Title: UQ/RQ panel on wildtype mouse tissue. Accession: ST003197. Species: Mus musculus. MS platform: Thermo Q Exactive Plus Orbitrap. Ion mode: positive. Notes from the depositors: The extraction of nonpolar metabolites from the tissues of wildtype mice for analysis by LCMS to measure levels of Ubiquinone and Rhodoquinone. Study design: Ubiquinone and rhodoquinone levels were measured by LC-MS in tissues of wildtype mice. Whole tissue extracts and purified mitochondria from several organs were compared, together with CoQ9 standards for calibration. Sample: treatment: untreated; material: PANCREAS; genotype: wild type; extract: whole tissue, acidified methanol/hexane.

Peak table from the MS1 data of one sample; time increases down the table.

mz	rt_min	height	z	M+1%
758.855	0.32	1.8e4	-	-
870.550	0.33	1.7e4	-	-
835.623	0.33	2.9e4	-	-
704.579	0.34	3.0e4	-	-
944.491	0.34	1.9e4	-	-
800.635	0.34	2.0e4	-	-
842.664	0.35	1.9e4	-	-
878.585	0.35	2.4e4	-	-
839.541	0.35	2.2e4	-	-
884.522	0.35	1.9e4	-	-
912.557	0.36	2.6e4	-	-
900.549	0.36	1.6e4	-	-
883.523	0.36	1.8e4	-	-
801.693	0.37	2.2e4	-	-
820.577	0.37	2.0e4	-	-
908.517	0.37	1.7e4	-	-
865.567	0.37	1.6e4	-	-
878.574	0.37	2.4e4	-	-
839.560	0.37	1.9e4	-	-
912.561	0.38	2.2e4	-	-
652.244	0.38	1.5e4	-	-
644.908	0.38	1.5e4	-	-
820.566	0.38	1.9e4	-	-
696.440	0.38	1.5e4	-	-
645.073	0.39	1.7e4	-	-
630.227	0.39	1.6e4	-	-
704.575	0.39	2.4e4	1	51
932.521	0.39	2.2e4	-	-
862.532	0.40	2.1e4	-	-
874.529	0.40	1.7e4	-	-
932.533	0.42	2.1e4	-	-
882.494	0.42	1.9e4	-	-
835.629	0.42	2.8e4	-	-
801.675	0.42	1.8e4	-	-
798.583	0.43	1.5e4	-	-
912.564	0.43	2.4e4	-	-
908.525	0.43	1.7e4	-	-
870.546	0.43	1.6e4	-	-
864.564	0.44	4.0e4	-	-
606.368	0.44	2.0e4	2	49
779.564	0.44	2.1e4	-	-
828.531	0.44	1.7e4	-	-
878.581	0.45	2.7e4	-	-
822.609	0.45	2.3e4	-	-
828.544	0.45	2.3e4	-	-
907.606	0.45	4.4e4	-	-
824.604	0.45	1.8e4	-	-
820.579	0.46	2.5e4	-	-
877.547	0.46	2.4e4	-	-
865.573	0.46	2.3e4	-	-
672.409	0.46	2.0e4	-	-
900.550	0.46	1.5e4	-	-
882.605	0.46	1.6e4	-	-
928.580	0.46	2.5e4	-	-
830.548	0.47	4.2e4	-	-
634.450	0.47	2.5e4	-	-
854.571	0.47	2.4e4	-	-
650.392	0.47	2.0e4	-	-
775.538	0.47	4.3e4	-	-
729.553	0.47	3.1e4	-	-
758.798	0.47	3.0e4	-	-
954.787	0.47	1.5e4	-	-
704.578	0.47	4.7e4	-	-
800.628	0.47	4.4e4	-	-
820.588	0.47	3.2e4	-	-
782.271	0.47	1.8e4	-	-
614.484	0.47	1.5e4	-	-
721.558	0.47	3.8e4	-	-
801.694	0.47	3.7e4	-	-
824.617	0.47	3.1e4	1	56
758.342	0.47	3.1e4	-	-
620.436	0.47	2.7e4	-	-
831.553	0.47	2.3e4	-	-
902.754	0.47	1.6e4	-	-
799.551	0.47	1.6e4	-	-
676.513	0.47	1.5e4	-	-
758.855	0.48	4.3e4	-	-
758.280	0.48	4.1e4	-	-
928.773	0.48	3.8e4	1	55
802.668	0.48	2.5e4	-	-
631.558	0.48	2.2e4	-	-
678.478	0.48	2.1e4	-	-
822.594	0.48	2.0e4	-	-
856.683	0.48	1.6e4	-	-
672.524	0.48	1.5e4	-	-
609.527	0.48	2.7e4	-	-
696.436	0.48	2.3e4	-	-
855.563	0.48	1.5e4	-	-
798.608	0.48	3.1e4	-	-
600.509	0.48	2.9e4	-	-
737.577	0.48	1.9e4	-	-
688.523	0.48	1.8e4	-	-
644.497	0.48	1.7e4	-	-
642.515	0.48	1.7e4	-	-
900.747	0.48	1.6e4	-	-
861.535	0.48	3.1e4	-	-
854.578	0.48	2.7e4	1	55
708.507	0.48	2.6e4	-	-
930.599	0.48	1.9e4	-	-
665.463	0.48	1.8e4	-	-
705.581	0.48	1.6e4	-	-
608.388	0.49	3.0e4	-	-
652.411	0.49	2.3e4	-	-
823.604	0.49	1.8e4	-	-
839.559	0.49	2.7e4	-	-
864.560	0.49	4.0e4	-	-
884.528	0.49	2.2e4	-	-
709.511	0.49	1.6e4	-	-
878.575	0.49	2.7e4	-	-
881.609	0.50	4.1e4	1	25
877.560	0.50	2.9e4	-	-
870.547	0.50	1.7e4	-	-
820.577	0.50	2.6e4	-	-
858.498	0.51	4.5e4	-	-
913.577	0.51	1.9e4	-	-
860.518	0.51	4.4e4	-	-
842.527	0.51	2.4e4	1	55
929.554	0.51	1.9e4	-	-
958.528	0.51	1.7e4	-	-
883.523	0.51	1.7e4	-	-
854.585	0.51	2.3e4	-	-
828.527	0.51	1.9e4	1	45
798.587	0.52	1.6e4	-	-
884.520	0.52	1.7e4	-	-
731.538	0.52	3.6e4	-	-
878.583	0.53	2.5e4	-	-
882.603	0.53	1.6e4	-	-
854.572	0.53	1.8e4	-	-
682.716	0.55	1.6e4	-	-
749.533	0.55	2.0e4	-	-
943.482	0.57	1.8e4	-	-
932.532	0.58	2.0e4	-	-
958.529	0.58	1.6e4	-	-
933.530	0.59	1.6e4	1	57
957.529	0.59	2.8e4	-	-
749.520	0.60	2.8e4	-	-
931.516	0.60	3.8e4	1	45
870.551	0.60	1.5e4	-	-
623.502	0.61	1.5e4	-	-
850.492	0.61	1.8e4	-	-
913.575	0.61	1.6e4	-	-
805.561	0.62	3.1e4	-	-
943.488	0.62	2.3e4	1	60
820.576	0.62	1.9e4	-	-
830.531	0.62	1.8e4	-	-
874.526	0.62	1.7e4	-	-
801.674	0.62	1.5e4	-	-
722.507	0.62	2.6e4	-	-
749.523	0.63	4.8e4	-	-
739.551	0.63	3.7e4	-	-
755.551	0.63	2.1e4	-	-
842.525	0.63	2.4e4	-	-
600.507	0.63	2.4e4	-	-
800.621	0.63	1.6e4	-	-
774.552	0.63	3.9e4	1	46
708.509	0.63	2.7e4	1	52
798.594	0.63	1.5e4	-	-
864.566	0.64	3.6e4	-	-
773.596	0.64	3.7e4	-	-
833.594	0.64	2.0e4	-	-
830.538	0.64	1.9e4	-	-
890.589	0.65	3.3e4	-	-
930.600	0.65	1.8e4	-	-
878.574	0.65	2.1e4	-	-
779.566	0.65	1.5e4	-	-
815.690	0.66	3.8e4	-	-
856.520	0.66	1.6e4	1	75
830.532	0.66	2.1e4	-	-
797.593	0.66	2.2e4	-	-
731.538	0.67	3.0e4	-	-
704.580	0.67	2.5e4	-	-
616.462	0.67	1.9e4	-	-
797.580	0.67	1.8e4	1	79
609.526	0.67	1.5e4	-	-
801.674	0.67	1.8e4	-	-
928.777	0.67	1.7e4	-	-
882.602	0.67	1.6e4	-	-
852.509	0.68	2.1e4	-	-
839.539	0.68	2.1e4	-	-
874.524	0.68	1.6e4	-	-
870.549	0.68	1.7e4	-	-
868.496	0.68	1.5e4	-	-
842.687	0.69	2.0e4	-	-
796.581	0.69	4.5e4	-	-
830.544	0.69	2.2e4	-	-
820.569	0.69	1.7e4	-	-
801.695	0.70	2.1e4	-	-
765.523	0.70	3.7e4	-	-
862.533	0.70	1.8e4	-	-
797.589	0.70	2.0e4	-	-
708.508	0.70	1.9e4	-	-
800.632	0.70	1.8e4	-	-
862.544	0.70	1.5e4	-	-
878.585	0.70	2.4e4	-	-
932.527	0.70	1.8e4	-	-
674.509	0.70	1.5e4	-	-
830.558	0.71	2.8e4	-	-
912.570	0.71	2.0e4	-	-
957.533	0.71	2.1e4	-	-
874.537	0.72	1.9e4	-	-
601.338	0.72	3.2e4	1	29
852.527	0.72	1.8e4	-	-
706.536	0.72	3.0e4	-	-
928.609	0.72	2.5e4	-	-
828.530	0.72	1.9e4	-	-
930.621	0.73	2.6e4	-	-
903.586	0.73	4.4e4	-	-
912.559	0.73	2.7e4	-	-
758.855	0.73	2.1e4	-	-
830.545	0.73	3.0e4	-	-
877.564	0.74	3.1e4	-	-
928.578	0.74	2.6e4	-	-
843.671	0.74	1.6e4	-	-
653.547	0.74	3.9e4	-	-
927.519	0.74	3.5e4	-	-
835.622	0.74	3.4e4	-	-
693.527	0.74	2.9e4	-	-
854.586	0.74	2.9e4	-	-
833.575	0.74	2.8e4	-	-
758.799	0.74	1.5e4	-	-
875.520	0.74	1.5e4	-	-
838.554	0.74	4.7e4	1	40
680.480	0.74	2.3e4	-	-
829.520	0.74	1.5e4	-	-
878.578	0.74	3.0e4	1	48
883.526	0.74	1.6e4	-	-
822.537	0.75	4.2e4	-	-
821.528	0.75	3.7e4	-	-
833.439	0.75	3.2e4	-	-
849.565	0.75	2.3e4	-	-
852.505	0.75	2.2e4	-	-
600.511	0.75	2.1e4	-	-
846.524	0.75	1.7e4	1	67
758.342	0.75	1.6e4	-	-
947.505	0.75	1.6e4	-	-
868.485	0.75	1.6e4	-	-
917.514	0.75	1.5e4	-	-
929.559	0.75	1.5e4	-	-
850.560	0.75	2.2e4	-	-
916.532	0.75	2.1e4	-	-
901.532	0.75	1.7e4	-	-
846.536	0.75	1.7e4	1	66
830.531	0.75	4.1e4	-	-
932.504	0.75	2.7e4	-	-
874.517	0.75	2.1e4	-	-
757.560	0.76	3.2e4	-	-
823.539	0.76	1.8e4	-	-
831.545	0.76	1.6e4	-	-
828.510	0.76	2.8e4	-	-
704.581	0.76	2.3e4	-	-
835.624	0.76	3.1e4	-	-
718.279	0.76	2.1e4	-	-
933.532	0.77	1.8e4	-	-
930.602	0.77	1.6e4	-	-
848.546	0.78	2.4e4	-	-
913.577	0.78	1.7e4	-	-
754.549	0.78	4.5e4	-	-
704.569	0.78	2.3e4	-	-
842.685	0.78	2.3e4	-	-
861.533	0.78	2.2e4	-	-
821.541	0.78	1.5e4	-	-
768.846	0.78	1.9e4	-	-
868.471	0.78	1.9e4	-	-
731.557	0.79	2.4e4	-	-
704.579	0.79	2.4e4	-	-
731.539	0.80	2.8e4	-	-
852.516	0.80	1.8e4	-	-
884.525	0.80	2.0e4	-	-
775.556	0.80	1.8e4	-	-
820.568	0.80	1.7e4	-	-
854.565	0.80	2.1e4	1	45
773.590	0.81	3.2e4	-	-
877.563	0.81	2.2e4	-	-
801.676	0.81	1.8e4	-	-
928.583	0.81	1.5e4	-	-
842.663	0.82	2.4e4	-	-
815.681	0.82	4.2e4	-	-
815.691	0.82	4.3e4	-	-
665.464	0.83	1.8e4	-	-
869.487	0.83	1.6e4	-	-
774.582	0.83	3.1e4	-	-
797.576	0.83	1.6e4	-	-
874.529	0.83	1.5e4	-	-
957.527	0.84	2.1e4	-	-
830.548	0.84	3.0e4	-	-
842.508	0.84	2.1e4	-	-
798.585	0.84	1.6e4	-	-
800.622	0.84	1.8e4	-	-
796.578	0.84	4.8e4	-	-
801.693	0.84	2.4e4	-	-
839.538	0.84	2.4e4	-	-
878.587	0.84	2.2e4	-	-
773.597	0.85	3.4e4	-	-
861.542	0.85	2.7e4	1	62
601.336	0.85	2.1e4	-	-
933.535	0.85	1.6e4	-	-
850.494	0.86	1.5e4	-	-
704.569	0.86	2.3e4	-	-
722.515	0.86	1.8e4	-	-
865.573	0.86	2.1e4	-	-
841.573	0.87	4.5e4	-	-
768.321	0.87	2.0e4	-	-
833.592	0.87	2.5e4	-	-
877.553	0.87	2.2e4	-	-
731.554	0.87	2.3e4	-	-
600.503	0.88	1.9e4	-	-
688.565	0.88	1.5e4	-	-
861.530	0.89	2.0e4	-	-
820.581	0.89	1.9e4	-	-
824.606	0.89	1.7e4	-	-
800.620	0.89	1.6e4	-	-
874.516	0.89	1.6e4	-	-
678.476	0.89	1.5e4	-	-
801.693	0.89	1.9e4	-	-
704.570	0.90	1.9e4	-	-
928.581	0.90	1.8e4	-	-
913.575	0.91	1.6e4	-	-
835.623	0.91	3.2e4	-	-
774.619	0.91	2.7e4	-	-
830.544	0.91	2.7e4	-	-
820.568	0.91	1.8e4	-	-
878.580	0.91	2.3e4	-	-
828.529	0.91	2.3e4	-	-
912.555	0.92	2.5e4	-	-
600.511	0.92	1.8e4	-	-
819.585	0.92	3.7e4	-	-
731.587	0.92	2.8e4	-	-
874.523	0.92	2.1e4	-	-
932.524	0.92	1.7e4	-	-
820.574	0.93	2.1e4	-	-
868.485	0.93	2.0e4	-	-
797.591	0.93	2.2e4	-	-
833.585	0.93	2.6e4	-	-
854.579	0.93	2.4e4	-	-
839.535	0.94	2.4e4	-	-
842.684	0.94	2.1e4	-	-
775.557	0.94	1.5e4	-	-
815.683	0.94	4.1e4	-	-
878.568	0.95	1.9e4	1	61
833.595	0.96	2.4e4	-	-
842.512	0.96	2.6e4	-	-
797.582	0.97	2.3e4	1	80
842.524	0.97	2.1e4	-	-
874.528	0.97	2.0e4	-	-
908.519	0.97	1.7e4	-	-
798.582	0.97	1.6e4	-	-
932.532	0.97	1.6e4	-	-
861.536	0.97	2.7e4	-	-
884.524	0.97	2.5e4	-	-
901.518	0.97	1.5e4	-	-
833.586	0.98	2.7e4	-	-
820.569	0.98	1.7e4	-	-
600.500	0.98	1.6e4	-	-
779.565	0.98	1.9e4	-	-
801.675	0.98	1.8e4	-	-
820.577	0.99	1.8e4	-	-
631.558	1.00	1.8e4	-	-
688.522	1.00	2.4e4	-	-
877.554	1.00	1.9e4	-	-
722.505	1.01	3.2e4	-	-
869.488	1.01	1.7e4	-	-
800.623	1.02	1.8e4	-	-
723.507	1.02	1.6e4	-	-
957.529	1.02	2.1e4	-	-
842.687	1.02	2.6e4	-	-
874.521	1.02	1.9e4	-	-
758.343	1.02	1.7e4	-	-
928.602	1.03	1.9e4	-	-
801.692	1.03	2.2e4	-	-
865.571	1.03	1.6e4	-	-
868.472	1.03	3.1e4	-	-
774.601	1.04	3.3e4	-	-
731.586	1.04	2.5e4	-	-
828.524	1.04	2.2e4	-	-
908.524	1.04	1.5e4	-	-
874.525	1.04	1.6e4	-	-
729.558	1.05	1.7e4	-	-
843.519	1.05	1.5e4	-	-
835.631	1.05	2.8e4	-	-
678.478	1.05	2.3e4	-	-
797.581	1.05	2.2e4	-	-
820.579	1.05	1.9e4	-	-
842.664	1.05	1.9e4	-	-
854.566	1.06	1.8e4	-	-
862.533	1.06	1.7e4	-	-
721.554	1.06	3.4e4	-	-
644.497	1.06	2.6e4	-	-
775.577	1.06	1.6e4	-	-
797.592	1.07	2.2e4	-	-
850.501	1.07	1.5e4	-	-
774.607	1.07	3.3e4	-	-
861.535	1.08	2.5e4	-	-
856.525	1.08	2.6e4	-	-
634.451	1.08	2.5e4	-	-
865.576	1.08	1.6e4	-	-
913.580	1.08	1.5e4	-	-
820.564	1.08	1.5e4	-	-
913.572	1.08	1.5e4	-	-
878.570	1.08	2.0e4	-	-
822.474	1.10	1.8e4	-	-
